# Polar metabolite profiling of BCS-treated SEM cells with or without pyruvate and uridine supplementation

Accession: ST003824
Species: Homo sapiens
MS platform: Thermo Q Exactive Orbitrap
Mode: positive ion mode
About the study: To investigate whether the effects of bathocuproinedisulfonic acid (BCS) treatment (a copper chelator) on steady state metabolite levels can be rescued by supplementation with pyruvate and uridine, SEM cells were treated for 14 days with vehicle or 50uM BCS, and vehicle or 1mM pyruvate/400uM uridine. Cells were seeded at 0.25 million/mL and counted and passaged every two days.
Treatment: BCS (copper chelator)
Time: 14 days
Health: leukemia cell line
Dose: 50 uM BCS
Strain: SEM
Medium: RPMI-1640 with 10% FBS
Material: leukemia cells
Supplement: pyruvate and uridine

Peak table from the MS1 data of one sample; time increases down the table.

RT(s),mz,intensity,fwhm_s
123,117.091,5.1e5,9
123,717.584,5.0e5,9
123,278.093,4.8e5,9
123,167.106,4.7e5,9
123,235.153,4.2e5,9
123,370.277,3.9e5,6
123,816.696,3.6e5,21
123,482.322,3.0e5,9
123,185.117,2.7e5,7
123,272.185,2.6e5,16
123,315.226,2.6e5,12
123,255.158,2.3e5,9
123,197.153,1.9e5,13
123,365.093,1.7e5,6
123,109.101,1.3e5,19
124,211.169,5.9e5,12
124,326.252,4.6e5,9
124,221.138,4.3e5,7
124,173.080,4.2e5,10
124,487.097,3.4e5,13
124,330.335,3.1e5,15
124,236.149,3.0e5,10
124,284.184,2.5e5,7
124,249.169,2.4e5,7
124,243.158,2.2e5,7
124,541.146,2.2e5,10
124,397.303,2.1e5,9
124,237.196,2.0e5,22
124,211.132,1.9e5,12
124,500.303,1.9e5,6
124,151.111,1.8e5,16
124,256.154,1.8e5,15
124,508.374,1.7e5,10
124,157.085,1.6e5,7
124,286.248,1.3e5,6
126,207.159,5.9e5,7
126,114.037,5.2e5,6
126,113.059,3.9e5,9
126,91.054,3.9e5,10
126,219.122,3.9e5,6
126,153.091,3.1e5,10
126,171.101,2.5e5,7
126,321.017,2.2e5,9
126,141.091,1.7e5,24
126,464.280,1.6e5,10
126,273.253,1.5e5,15
126,172.169,1.5e5,13
127,352.131,5.6e5,9
127,815.690,5.2e5,28
127,393.157,4.4e5,7
127,123.080,4.3e5,24
127,241.169,4.0e5,10
127,312.237,3.5e5,7
127,252.059,3.3e5,7
127,234.133,3.0e5,15
127,200.164,2.5e5,22
127,225.148,2.2e5,13
127,285.216,2.1e5,6
127,139.075,1.8e5,15
127,776.548,1.8e5,7
127,131.118,1.5e5,128
127,241.143,1.4e5,9
127,228.122,1.4e5,6
127,215.127,1.1e5,13
129,240.195,5.6e5,10
129,258.206,5.1e5,9
129,220.133,4.3e5,7
129,117.054,3.1e5,6
129,258.278,2.5e5,6
129,285.093,2.5e5,12
129,608.383,2.3e5,7
129,312.113,2.2e5,16
129,288.216,2.1e5,7
129,324.163,2.0e5,6
129,186.148,1.9e5,19
129,169.085,1.9e5,15
129,137.096,1.8e5,15
129,680.472,1.7e5,115
129,210.148,1.6e5,12
129,125.096,1.2e5,22
129,224.164,1.0e5,25
130,281.195,5.9e5,7
130,520.331,5.6e5,7
130,564.355,4.1e5,9
130,191.127,3.1e5,9
130,223.117,2.6e5,7
130,274.201,2.1e5,10
130,341.996,2.1e5,6
130,164.107,1.9e5,12
130,223.180,1.8e5,6
130,159.065,1.8e5,13
130,164.143,1.1e5,12
132,183.101,4.2e5,10
132,230.247,3.2e5,9
132,230.117,3.0e5,7
132,274.273,2.8e5,16
132,413.020,2.5e5,7
132,240.143,2.3e5,16
132,174.112,2.2e5,7
132,270.169,2.1e5,10
132,230.138,2.1e5,9
132,87.044,2.0e5,18
132,299.195,2.0e5,6
132,310.110,1.9e5,7
132,214.143,1.6e5,10
132,147.091,1.2e5,51
133,245.174,5.0e5,7
133,124.112,4.0e5,6
133,294.154,3.5e5,7
133,138.127,3.1e5,7
133,227.178,3.1e5,6
133,191.143,3.0e5,13
133,277.127,3.0e5,7
133,432.308,2.9e5,7
133,395.993,2.9e5,7
133,245.187,2.8e5,9
133,202.180,2.7e5,16
133,346.155,2.6e5,9
133,155.106,2.4e5,27
133,149.117,2.1e5,7
133,263.112,2.1e5,6
133,414.298,1.8e5,7
133,254.159,1.8e5,7
133,95.085,1.6e5,13
133,168.138,1.6e5,15
133,72.044,1.6e5,9
133,178.159,1.5e5,21
133,128.107,1.5e5,19
133,286.200,1.4e5,9
133,146.117,1.3e5,6
135,173.132,3.5e5,7
135,450.319,2.9e5,7
135,238.044,2.7e5,7
135,247.087,2.4e5,10
135,209.138,2.2e5,13
135,136.112,2.2e5,80
135,90.091,1.8e5,93
135,154.122,1.5e5,16
135,185.128,1.5e5,93
135,86.060,1.3e5,97
135,231.122,9.8e4,7
135,184.112,9.8e4,63
136,223.154,4.9e5,6
136,179.091,3.2e5,6
136,196.118,2.8e5,6
136,499.098,2.2e5,6
136,300.288,1.6e5,7
136,213.159,1.4e5,121
138,165.102,2.7e5,7
138,273.217,2.5e5,6
138,208.112,1.8e5,12
138,229.190,1.5e5,6
138,187.096,1.1e5,20
139,251.175,4.4e5,7
139,275.232,4.0e5,4
139,165.112,3.9e5,6
139,451.061,3.9e5,6
139,518.003,2.9e5,7
139,253.104,2.4e5,103
139,219.112,2.3e5,7
139,136.075,2.0e5,10
139,227.211,1.8e5,13
139,200.128,1.8e5,13
139,167.117,1.7e5,7
139,298.163,1.7e5,10
139,213.148,1.5e5,6
139,140.107,1.5e5,15
139,193.133,1.4e5,10
139,313.174,1.3e5,13
139,107.070,9.3e4,38
141,310.248,5.6e5,6
141,313.966,5.6e5,6
141,233.124,5.4e5,6
141,260.185,5.3e5,7
141,343.112,5.1e5,6
141,265.164,3.8e5,6
141,555.040,3.6e5,7
141,485.082,3.3e5,6
141,219.056,3.2e5,6
141,186.112,3.0e5,10
141,246.169,2.6e5,7
141,202.086,2.5e5,7
141,156.138,2.3e5,16
141,194.117,1.9e5,102
141,142.122,1.9e5,21
141,184.096,1.7e5,6
141,135.117,1.7e5,13
141,144.138,1.6e5,96
141,151.086,1.5e5,7
141,168.102,1.4e5,10
141,156.102,1.4e5,21
141,137.059,1.4e5,9
141,207.123,1.3e5,10
141,153.102,1.3e5,10
141,298.127,1.0e5,16
141,227.127,9.9e4,15
142,242.174,4.8e5,9
142,170.154,4.6e5,6
142,174.148,4.4e5,9
142,262.150,4.2e5,6
142,341.169,4.0e5,6
142,156.080,2.7e5,12
142,195.076,2.3e5,7
142,215.138,2.1e5,6
142,244.154,1.9e5,9
142,226.143,1.8e5,6
142,568.989,1.7e5,7
142,369.036,1.6e5,6
142,185.117,1.5e5,13
142,191.091,1.4e5,7
142,437.045,1.4e5,6
142,125.107,1.4e5,9
142,142.086,1.3e5,29
142,304.108,1.2e5,6
142,179.070,1.2e5,6
142,284.132,1.1e5,7
142,126.091,1.0e5,12
142,159.112,1.0e5,16
142,228.232,1.0e5,12
144,177.112,4.9e5,15
144,184.133,3.4e5,10
144,311.032,1.6e5,10
144,543.065,1.5e5,6
144,160.133,1.4e5,24
144,409.029,1.2e5,20
144,229.154,9.5e4,9
145,250.987,3.7e5,82
145,195.113,1.2e5,17
145,228.122,9.7e4,15
147,283.029,1.6e5,15
147,231.170,1.4e5,15
147,154.044,1.3e5,79
147,187.180,1.2e5,90
147,159.185,1.0e5,78
147,123.040,7.8e4,76
147,181.097,7.6e4,14
147,798.626,7.2e4,18
147,290.093,6.8e4,17
147,109.101,6.1e4,14
148,183.112,2.5e5,15
148,213.087,1.2e5,15
148,71.085,4.8e4,33
150,240.180,9.3e4,12
150,314.180,7.4e4,18
150,164.067,5.1e4,15
150,87.044,4.1e4,20
151,247.166,4.5e5,24
151,139.123,2.6e5,29
151,234.076,2.5e5,62
151,430.387,1.6e5,35
151,189.196,7.5e4,93
151,207.112,7.3e4,14
151,725.552,6.2e4,17
151,304.247,5.1e4,14
153,139.086,2.0e5,20
153,121.076,1.4e5,17
153,211.107,5.1e4,21
153,187.144,4.9e4,12
154,214.107,5.2e5,18
154,314.146,6.4e4,59
154,222.112,5.3e4,14
154,141.066,5.1e4,21
154,300.070,5.0e4,8
154,421.320,4.3e4,17
156,216.122,3.5e5,32
156,256.092,1.2e5,17
156,270.096,8.4e4,14
156,360.361,6.5e4,39
156,172.071,4.7e4,8
157,181.026,3.0e5,14
157,124.075,2.3e5,15
157,198.052,9.0e4,11
157,222.052,8.2e4,9
157,123.091,6.7e4,47
157,293.174,4.7e4,8
157,531.407,4.1e4,14
157,246.169,4.0e4,9
159,172.096,2.6e5,18
159,169.097,2.4e5,18
159,258.096,5.6e4,21
159,400.376,5.4e4,18
160,199.096,4.2e5,23
160,227.175,8.7e4,23
160,294.205,4.4e4,14
162,250.050,7.1e4,56
162,462.145,5.5e4,14
162,267.195,4.2e4,17
163,208.016,3.3e5,27
163,210.013,1.2e5,26
163,344.994,4.9e4,32
163,135.117,4.1e4,11
165,229.070,1.2e5,15
165,299.950,5.7e4,14
165,151.102,5.6e4,6
165,114.066,4.5e4,24
166,170.044,5.2e5,15
166,127.050,2.8e5,12
166,125.071,2.3e5,70
166,228.047,1.3e5,17
166,721.500,1.1e5,78
166,313.102,9.9e4,21
166,196.154,6.6e4,11
166,533.442,6.4e4,60
166,110.060,6.3e4,32
166,372.345,5.7e4,21
166,255.074,5.5e4,26
166,201.123,4.9e4,35
166,240.152,4.3e4,11
168,241.059,4.3e5,79
168,332.330,4.3e5,26
168,188.055,2.5e5,17
168,568.989,1.6e5,24
168,276.195,6.8e4,92
168,368.423,6.1e4,45
168,203.062,5.8e4,51
168,197.153,5.7e4,21
168,116.016,5.6e4,11
168,297.241,5.5e4,15
168,277.200,5.3e4,26
168,281.139,5.0e4,69
169,124.063,4.8e5,15
169,155.118,1.7e5,18
169,202.144,1.4e5,45
169,402.355,1.1e5,32
169,179.081,5.9e4,39
169,227.127,4.6e4,33
171,130.086,4.2e5,23
171,268.960,3.9e5,47
171,284.933,9.3e4,50
171,214.071,7.7e4,24
171,184.038,6.3e4,29
171,194.081,6.1e4,23
171,171.076,6.0e4,18
171,328.108,5.2e4,27
171,89.079,5.1e4,42
171,242.211,4.5e4,14
171,247.226,4.3e4,11
171,308.278,3.9e4,12
172,366.073,4.2e5,24
172,100.075,2.9e5,50
172,165.048,1.3e5,14
172,206.138,9.3e4,35
172,131.081,9.2e4,14
172,301.065,7.5e4,12
172,433.029,6.7e4,11
172,157.097,5.8e4,23
172,347.079,5.3e4,17
172,254.107,4.5e4,27
174,257.076,1.7e5,17
174,206.066,1.1e5,15
174,290.268,7.9e4,91
174,412.036,7.5e4,48
174,136.100,5.2e4,8
174,158.081,5.2e4,66
174,292.072,5.1e4,11
174,167.033,4.8e4,42
174,213.112,4.4e4,12
175,298.095,3.2e5,15
175,432.037,1.8e5,17
175,543.065,1.5e5,26
175,224.164,5.8e4,29
175,514.930,5.3e4,30
175,216.195,5.3e4,59
177,296.097,2.9e5,14
177,299.086,1.2e5,9
177,144.102,5.4e4,51
177,219.174,4.7e4,24
178,269.099,5.8e5,112
178,118.050,4.2e5,12
178,213.087,2.4e5,14
178,265.070,1.7e5,11
178,197.044,1.7e5,17
178,241.203,7.5e4,29
178,314.180,7.3e4,24
178,96.044,6.6e4,33
178,537.020,6.3e4,24
178,207.137,6.2e4,32
178,293.174,6.0e4,45
178,272.137,5.3e4,29
178,75.055,5.0e4,35
178,252.188,4.8e4,27
178,222.112,4.1e4,40
180,202.180,2.9e5,21
180,208.154,2.8e5,17
180,128.051,2.8e5,11
180,157.170,2.2e5,57
180,137.071,2.1e5,12
180,167.094,1.9e5,17
180,410.041,1.5e5,54
180,166.090,1.2e5,29
180,132.065,1.0e5,15
180,253.190,9.5e4,17
180,168.065,7.8e4,21
180,219.056,7.6e4,82
180,72.044,7.4e4,17
180,79.021,6.7e4,76
180,162.102,6.0e4,14
180,217.092,5.8e4,8
180,207.159,5.6e4,48
180,624.026,4.8e4,14
